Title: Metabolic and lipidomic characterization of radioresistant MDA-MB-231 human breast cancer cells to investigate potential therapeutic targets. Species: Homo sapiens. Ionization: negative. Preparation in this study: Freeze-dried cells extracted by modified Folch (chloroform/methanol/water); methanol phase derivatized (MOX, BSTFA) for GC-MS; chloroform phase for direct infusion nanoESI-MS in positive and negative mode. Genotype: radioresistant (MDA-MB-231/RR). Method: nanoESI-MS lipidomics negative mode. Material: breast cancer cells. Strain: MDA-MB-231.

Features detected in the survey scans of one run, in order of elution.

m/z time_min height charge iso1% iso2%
748.6 0.97 6.5e3 - - -
609.7 0.97 5.9e3 - - -
589.9 0.97 5.7e3 - - -
775.7 0.97 4.6e3 - - -
776.6 0.97 4.2e3 - - -
589.3 0.97 4.0e3 - - -
640.0 0.97 3.9e3 - - -
1063.0 0.97 3.7e3 - - -
634.7 0.97 3.5e3 - - -
846.4 0.97 3.2e3 - - -
789.7 0.97 6.2e3 - - -
538.7 0.97 4.9e3 - - -
1064.4 0.97 4.6e3 - - -
1060.5 0.97 3.5e3 - - -
811.3 0.97 3.5e3 - - -
748.2 0.97 3.2e3 - - -
534.4 0.97 4.8e3 - - -
748.9 0.97 4.2e3 - - -
784.6 0.97 4.2e3 - - -
617.2 0.97 3.9e3 - - -
641.7 0.97 3.1e3 - - -
1066.6 0.97 4.8e3 - - -
758.0 0.97 4.7e3 - - -
628.2 0.97 3.3e3 - - -
550.2 0.98 5.1e3 - - -
615.1 0.98 4.2e3 - - -
888.6 0.98 4.1e3 - - -
1038.1 0.98 3.8e3 - - -
1062.2 0.98 3.3e3 - - -
791.5 0.98 3.2e3 - - -
885.1 0.98 4.9e3 - - -
721.6 0.98 4.9e3 - - -
1058.4 0.98 3.2e3 1 98 -
628.2 0.98 3.2e3 - - -
837.5 0.98 3.1e3 1 80 -
1064.7 0.98 4.4e3 - - -
1012.7 0.98 3.3e3 - - -
831.5 0.98 3.9e3 1 78 -
1070.4 0.98 3.5e3 - - -
744.6 0.98 3.3e3 - - -
538.1 0.98 4.9e3 - - -
590.5 0.98 4.5e3 - - -
616.7 0.98 4.5e3 - - -
579.7 0.98 3.4e3 - - -
1066.9 0.98 3.4e3 - - -
510.3 0.98 3.4e3 - - -
568.1 0.99 7.4e3 1 41 -
583.4 0.99 5.6e3 - - -
1014.5 0.99 3.4e3 - - -
844.4 0.99 3.3e3 - - -
623.2 0.99 3.1e3 - - -
790.4 0.99 5.7e3 1 42 -
1067.7 0.99 4.6e3 - - -
819.5 0.99 4.1e3 - - -
533.4 0.99 3.3e3 - - -
1037.6 0.99 3.2e3 - - -
557.8 0.99 3.1e3 - - -
809.0 0.99 5.8e3 - - -
626.2 0.99 3.9e3 - - -
835.1 0.99 3.8e3 - - -
1039.4 0.99 3.6e3 - - -
618.4 0.99 3.4e3 - - -
628.3 0.99 3.3e3 - - -
576.1 0.99 5.2e3 - - -
749.5 0.99 3.5e3 - - -
864.5 0.99 3.0e3 - - -
607.1 1.00 7.0e3 - - -
559.2 1.00 6.6e3 - - -
761.6 1.00 5.3e3 - - -
567.8 1.00 4.8e3 - - -
579.2 1.00 3.6e3 - - -
558.6 1.00 5.7e3 - - -
577.6 1.00 5.0e3 - - -
792.5 1.00 3.1e3 1 81 -
580.2 1.00 4.8e3 - - -
575.7 1.00 4.1e3 - - -
550.0 1.00 3.9e3 - - -
589.6 1.00 3.7e3 - - -
1094.9 1.00 3.1e3 - - -
612.0 1.00 6.8e3 - - -
886.7 1.00 6.8e3 - - -
557.0 1.00 4.5e3 - - -
598.1 1.00 4.5e3 - - -
861.6 1.00 4.2e3 1 62 -
511.0 1.00 4.0e3 - - -
633.9 1.00 3.5e3 - - -
590.0 1.00 5.9e3 - - -
606.3 1.00 5.0e3 - - -
805.9 1.00 4.7e3 - - -
861.7 1.00 4.2e3 1 62 -
581.0 1.00 3.8e3 - - -
642.0 1.00 3.7e3 - - -
558.9 1.01 7.0e3 - - -
1042.4 1.01 3.4e3 - - -
1044.6 1.01 3.3e3 - - -
613.8 1.01 4.2e3 - - -
1068.4 1.01 3.9e3 - - -
1064.4 1.01 3.8e3 - - -
775.5 1.01 3.7e3 - - -
537.8 1.01 3.6e3 - - -
805.2 1.01 3.4e3 - - -
534.7 1.01 7.3e3 - - -
747.5 1.01 7.3e3 - - -
590.1 1.01 5.9e3 - - -
580.1 1.01 5.8e3 - - -
582.3 1.01 5.4e3 - - -
581.1 1.01 4.4e3 - - -
1063.8 1.01 4.2e3 - - -
641.6 1.01 3.8e3 1 53 -
575.7 1.01 4.9e3 - - -
749.8 1.01 3.5e3 - - -
831.2 1.01 3.3e3 - - -
716.7 1.01 3.2e3 - - -
623.8 1.01 3.2e3 - - -
609.5 1.01 6.4e3 - - -
583.7 1.01 5.2e3 - - -
631.0 1.01 5.1e3 - - -
1030.1 1.01 3.6e3 - - -
718.7 1.02 6.7e3 - - -
614.1 1.02 6.2e3 - - -
774.6 1.02 3.5e3 - - -
605.6 1.02 3.4e3 - - -
1089.6 1.02 3.2e3 - - -
642.0 1.02 3.1e3 - - -
866.5 1.02 3.1e3 - - -
557.6 1.02 3.7e3 - - -
835.3 1.02 3.7e3 - - -
1038.2 1.02 3.5e3 - - -
615.6 1.02 5.7e3 - - -
819.5 1.02 5.3e3 - - -
639.9 1.02 4.1e3 - - -
576.2 1.02 4.9e3 - - -
567.8 1.02 4.6e3 - - -
606.5 1.02 4.4e3 - - -
566.5 1.03 7.4e3 - - -
592.2 1.03 6.9e3 - - -
784.5 1.03 5.2e3 - - -
818.8 1.03 4.9e3 - - -
642.1 1.03 4.8e3 1 54 -
721.5 1.03 3.9e3 - - -
1088.3 1.03 3.8e3 - - -
832.5 1.03 3.4e3 - - -
628.0 1.03 3.3e3 - - -
617.7 1.03 3.2e3 - - -
510.3 1.03 3.2e3 - - -
568.2 1.03 6.6e3 - - -
539.1 1.03 6.5e3 - - -
596.5 1.03 4.9e3 - - -
810.3 1.03 4.5e3 - - -
1062.9 1.03 4.1e3 - - -
863.8 1.03 4.1e3 - - -
775.6 1.03 3.9e3 - - -
766.6 1.03 3.9e3 - - -
1065.1 1.03 3.8e3 - - -
716.5 1.03 3.1e3 - - -
759.5 1.03 6.0e3 - - -
509.1 1.03 5.2e3 - - -
600.1 1.03 4.8e3 - - -
615.2 1.03 4.6e3 - - -
632.9 1.03 4.5e3 - - -
722.5 1.03 3.5e3 1 71 -
640.5 1.03 3.5e3 - - -
1090.3 1.03 3.4e3 - - -
816.3 1.03 3.0e3 - - -
887.7 1.03 6.8e3 - - -
835.6 1.03 4.5e3 - - -
551.1 1.03 4.3e3 - - -
764.5 1.03 3.6e3 - - -
626.0 1.03 3.6e3 - - -
776.4 1.03 3.2e3 - - -
810.6 1.03 3.2e3 - - -
567.1 1.03 5.7e3 - - -
614.1 1.03 5.7e3 - - -
579.9 1.03 5.1e3 - - -
719.6 1.03 4.5e3 - - -
618.1 1.03 4.3e3 - - -
533.1 1.03 3.3e3 - - -
818.4 1.04 6.9e3 - - -
617.3 1.04 4.2e3 - - -
508.7 1.04 3.1e3 - - -
748.6 1.04 7.0e3 1 49 -
759.7 1.04 6.5e3 - - -
776.5 1.04 4.2e3 1 65 -
791.4 1.04 3.6e3 - - -
605.1 1.04 3.3e3 - - -
569.1 1.04 3.2e3 - - -
637.2 1.04 3.1e3 - - -
638.5 1.04 3.1e3 - - -
559.3 1.04 5.2e3 - - -
750.5 1.04 4.7e3 - - -
577.0 1.04 4.3e3 - - -
693.5 1.04 3.5e3 1 61 -
1053.8 1.04 3.1e3 - - -
818.5 1.04 7.3e3 - - -
609.8 1.04 6.6e3 - - -
550.1 1.04 4.4e3 - - -
624.1 1.04 3.4e3 - - -
654.6 1.04 3.1e3 - - -
767.5 1.04 3.1e3 - - -
509.1 1.04 4.5e3 - - -
1068.9 1.04 3.6e3 - - -
720.6 1.04 3.5e3 - - -
556.2 1.04 3.2e3 - - -
1058.4 1.04 3.2e3 - - -
784.9 1.05 5.9e3 - - -
567.4 1.05 5.5e3 - - -
632.5 1.05 4.9e3 - - -
1040.7 1.05 3.9e3 - - -
773.6 1.05 3.4e3 - - -
592.8 1.05 3.2e3 - - -
568.1 1.05 6.8e3 1 50 -
596.4 1.05 6.0e3 - - -
577.8 1.05 5.5e3 - - -
615.4 1.05 4.9e3 - - -
1067.0 1.05 4.5e3 - - -
641.1 1.05 3.6e3 - - -
722.6 1.05 3.6e3 - - -
558.8 1.05 6.9e3 - - -
607.8 1.05 5.4e3 - - -
835.5 1.05 5.1e3 - - -
634.0 1.05 3.5e3 - - -
722.5 1.05 3.3e3 - - -
595.5 1.05 4.8e3 - - -
597.3 1.05 4.7e3 - - -
552.3 1.05 3.9e3 - - -
1037.0 1.05 3.1e3 - - -
556.1 1.05 3.1e3 - - -
611.1 1.06 7.4e3 - - -
610.8 1.06 6.8e3 - - -
809.5 1.06 5.6e3 - - -
538.1 1.06 4.7e3 - - -
588.9 1.06 4.6e3 - - -
614.8 1.06 3.1e3 - - -
1061.0 1.06 3.1e3 - - -
623.1 1.06 3.0e3 - - -
632.1 1.06 4.9e3 - - -
819.4 1.06 4.5e3 - - -
762.3 1.06 4.4e3 1 55 -
539.5 1.06 4.0e3 - - -
836.4 1.06 4.0e3 - - -
616.7 1.06 3.8e3 - - -
590.6 1.06 3.7e3 - - -
1014.6 1.06 3.6e3 1 65 -
718.7 1.06 7.3e3 1 40 -
552.2 1.06 4.8e3 - - -
766.5 1.06 3.8e3 - - -
631.7 1.06 3.4e3 - - -
565.7 1.06 5.5e3 - - -
749.5 1.06 4.6e3 - - -
591.2 1.06 4.3e3 - - -
805.4 1.06 4.1e3 - - -
1012.5 1.06 3.2e3 - - -
534.6 1.06 5.6e3 - - -
632.0 1.06 4.5e3 - - -
593.4 1.06 4.2e3 - - -
721.6 1.06 4.0e3 - - -
617.0 1.07 6.4e3 - - -
550.0 1.07 5.3e3 - - -
863.6 1.07 4.3e3 - - -
1040.0 1.07 3.3e3 - - -
625.1 1.07 3.1e3 - - -
762.6 1.07 3.1e3 - - -
789.4 1.07 7.0e3 - - -
592.1 1.07 5.8e3 - - -
600.0 1.07 5.3e3 - - -
630.3 1.07 4.7e3 - - -
636.1 1.07 4.0e3 - - -
1012.6 1.07 3.4e3 1 84 -
750.6 1.07 4.7e3 - - -
1062.5 1.07 4.2e3 - - -
861.6 1.07 3.9e3 1 54 -
773.5 1.07 3.9e3 - - -
1042.0 1.07 3.7e3 1 65 -
612.7 1.07 5.5e3 - - -
775.5 1.07 3.9e3 - - -
561.9 1.07 6.7e3 - - -
582.2 1.07 5.9e3 - - -
805.9 1.07 4.5e3 - - -
1067.7 1.07 4.2e3 - - -
509.1 1.07 4.2e3 - - -
836.8 1.07 3.4e3 - - -
615.5 1.08 5.7e3 - - -
626.2 1.08 3.8e3 - - -
630.3 1.08 4.7e3 1 57 -
792.4 1.08 3.5e3 - - -
816.4 1.08 3.3e3 - - -
549.0 1.08 3.1e3 - - -
556.9 1.08 5.2e3 - - -
642.2 1.08 4.1e3 - - -
635.0 1.08 3.1e3 - - -
1031.7 1.08 3.1e3 - - -
568.1 1.08 6.9e3 - - -
719.6 1.08 5.3e3 - - -
1059.3 1.08 4.2e3 - - -
885.1 1.08 3.6e3 - - -
1064.2 1.08 3.5e3 - - -
1069.9 1.08 3.3e3 - - -
590.2 1.09 7.0e3 - - -
539.1 1.09 6.6e3 1 55 -
759.1 1.09 4.7e3 - - -
757.7 1.09 3.9e3 - - -
638.2 1.09 3.7e3 - - -
767.5 1.09 3.1e3 - - -
606.8 1.09 7.0e3 - - -
576.0 1.09 5.9e3 - - -
625.9 1.09 4.3e3 - - -
591.8 1.09 4.2e3 - - -
597.6 1.09 4.1e3 - - -
567.7 1.09 3.5e3 - - -
837.4 1.09 3.2e3 - - -
613.4 1.09 4.0e3 - - -
833.6 1.09 3.6e3 - - -
804.9 1.09 3.6e3 - - -
810.0 1.09 3.6e3 - - -
1069.7 1.09 3.2e3 - - -
558.3 1.09 5.1e3 - - -
540.1 1.09 4.7e3 - - -
774.5 1.09 4.5e3 - - -
776.6 1.09 4.2e3 - - -
577.4 1.09 4.0e3 - - -
832.7 1.09 3.9e3 - - -
1091.4 1.09 3.8e3 - - -
864.5 1.09 3.4e3 - - -
1063.1 1.09 3.4e3 - - -
582.7 1.09 6.2e3 - - -
748.5 1.09 5.8e3 1 65 -
606.3 1.09 4.7e3 - - -
836.4 1.09 4.0e3 1 60 -
1066.4 1.09 3.9e3 1 90 -
641.1 1.09 3.7e3 - - -
551.9 1.09 3.5e3 1 55 -
742.6 1.09 3.4e3 - - -
614.1 1.10 6.0e3 - - -
783.8 1.10 4.4e3 - - -
590.5 1.10 3.3e3 - - -
761.3 1.10 7.0e3 - - -
789.5 1.10 6.2e3 - - -
534.7 1.10 5.7e3 - - -
718.2 1.10 4.2e3 - - -
863.9 1.10 4.1e3 - - -
831.7 1.10 4.1e3 - - -
591.2 1.10 4.0e3 - - -
790.4 1.10 5.4e3 - - -
511.0 1.10 4.6e3 - - -
819.6 1.10 4.3e3 1 77 -
593.2 1.10 4.2e3 - - -
581.0 1.10 3.9e3 - - -
550.5 1.10 3.6e3 - - -
764.5 1.10 3.3e3 1 54 -
1039.3 1.10 3.2e3 - - -
1065.7 1.10 3.7e3 - - -
817.6 1.10 3.4e3 - - -
887.6 1.10 7.4e3 - - -
631.9 1.10 4.1e3 - - -
1077.8 1.10 3.1e3 - - -
566.6 1.11 6.9e3 - - -
808.8 1.11 6.6e3 - - -
607.0 1.11 6.5e3 - - -
745.5 1.11 3.2e3 - - -
615.2 1.11 4.9e3 - - -
606.1 1.11 4.5e3 - - -
536.1 1.11 6.4e3 - - -
784.1 1.11 5.5e3 - - -
819.4 1.11 4.3e3 - - -
549.7 1.11 4.1e3 - - -
722.6 1.11 4.1e3 - - -
834.3 1.11 4.0e3 - - -
1066.1 1.11 3.8e3 - - -
1059.6 1.11 3.6e3 - - -
551.5 1.11 3.6e3 - - -
758.9 1.11 3.5e3 - - -
628.0 1.11 3.2e3 - - -
761.1 1.11 7.1e3 - - -
630.9 1.11 4.7e3 - - -
1064.8 1.11 4.0e3 - - -
639.3 1.11 3.2e3 - - -
1041.3 1.11 3.1e3 - - -
748.6 1.12 6.7e3 - - -
593.6 1.12 5.7e3 - - -
508.9 1.12 4.4e3 - - -
641.9 1.12 4.1e3 - - -
557.7 1.12 3.9e3 - - -
1066.5 1.12 3.9e3 - - -
641.3 1.12 3.5e3 - - -
766.5 1.12 3.5e3 - - -
1062.7 1.12 3.4e3 - - -
1038.3 1.12 3.2e3 1 97 -
807.2 1.12 7.4e3 - - -
538.1 1.12 5.9e3 - - -
560.2 1.12 4.9e3 - - -
540.0 1.12 3.7e3 - - -
820.4 1.12 3.5e3 - - -
1041.7 1.12 3.5e3 - - -
764.3 1.12 3.2e3 - - -
863.7 1.12 6.0e3 - - -
616.3 1.12 5.7e3 - - -
577.2 1.12 4.0e3 - - -
810.1 1.12 3.8e3 - - -
640.8 1.12 3.2e3 - - -
1036.2 1.12 3.0e3 1 81 -
